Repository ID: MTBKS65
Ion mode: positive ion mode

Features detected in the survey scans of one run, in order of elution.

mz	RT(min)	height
550.836	2.97	3.4e3
611.308	2.97	2.9e3
550.828	2.97	2.9e3
821.865	2.97	2.7e3
267.951	3.00	2.4e4
986.306	3.00	2.7e3
984.311	3.00	2.5e3
203.094	3.00	2.5e3
309.004	3.03	3.3e4
236.184	3.03	3.2e4
810.341	3.03	1.1e4
540.612	3.03	1.0e4
377.041	3.03	7.8e3
307.990	3.03	7.3e3
378.040	3.03	4.6e3
154.998	3.03	3.9e3
306.980	3.03	2.6e3
380.021	3.03	1.4e3
223.560	3.05	2.7e3
1126.608	3.05	1.8e3
843.437	3.10	1.3e3
1233.550	3.18	3.0e3
377.034	3.18	1.5e3
1123.056	3.21	1.5e3
1115.024	3.24	3.3e3
376.046	3.24	2.2e3
378.028	3.24	1.5e3
377.041	3.27	7.1e3
609.230	3.27	6.0e3
811.343	3.27	4.2e3
1124.537	3.27	3.6e3
405.204	3.27	2.9e3
609.222	3.27	2.6e3
1123.794	3.27	2.4e3
405.455	3.27	2.3e3
305.148	3.27	1.9e3
1123.827	3.27	1.4e3
267.951	3.32	1.1e4
304.650	3.32	2.2e3
611.309	3.35	1.7e3
811.401	3.37	2.9e4
265.954	3.37	2.9e4
267.951	3.37	2.3e4
540.612	3.37	1.4e4
380.032	3.37	1.2e4
834.409	3.37	9.4e3
810.956	3.37	8.6e3
309.001	3.37	8.4e3
269.948	3.37	7.1e3
313.992	3.37	6.4e3
153.999	3.37	6.3e3
307.989	3.37	6.3e3
154.000	3.37	6.1e3
308.977	3.37	6.0e3
1217.518	3.37	5.7e3
829.390	3.37	5.6e3
203.088	3.37	4.2e3
304.629	3.37	3.9e3
810.481	3.37	3.5e3
154.002	3.37	3.4e3
405.219	3.37	3.3e3
1419.193	3.37	3.3e3
608.266	3.37	3.2e3
1114.979	3.37	2.2e3
405.187	3.37	2.1e3
610.318	3.37	2.0e3
304.624	3.37	1.7e3
1103.639	3.37	1.6e3
304.642	3.40	1.7e4
818.872	3.40	1.8e3
562.848	3.43	1.6e3
312.998	3.49	8.3e3
1124.797	3.49	1.6e3
611.300	3.54	3.3e3
1122.550	3.54	3.1e3
550.827	3.54	2.5e3
1217.646	3.54	2.1e3
610.584	3.54	1.4e3
562.364	3.59	1.7e3
1218.609	3.59	1.6e3
308.977	3.65	1.6e3
829.391	3.68	4.1e3
570.324	3.68	3.4e3
223.562	3.68	3.4e3
308.009	3.68	2.6e3
405.470	3.68	1.5e3
1115.470	3.75	1.8e3
377.032	3.75	1.3e3
153.998	3.78	4.9e3
810.322	3.78	2.3e3
305.138	3.78	1.8e3
609.344	3.78	1.8e3
267.951	3.81	2.2e4
821.892	3.81	3.2e3
821.863	3.81	2.5e3
1447.787	3.81	2.2e3
405.455	3.81	2.2e3
154.999	3.81	2.0e3
625.260	3.81	1.5e3
380.023	3.81	1.5e3
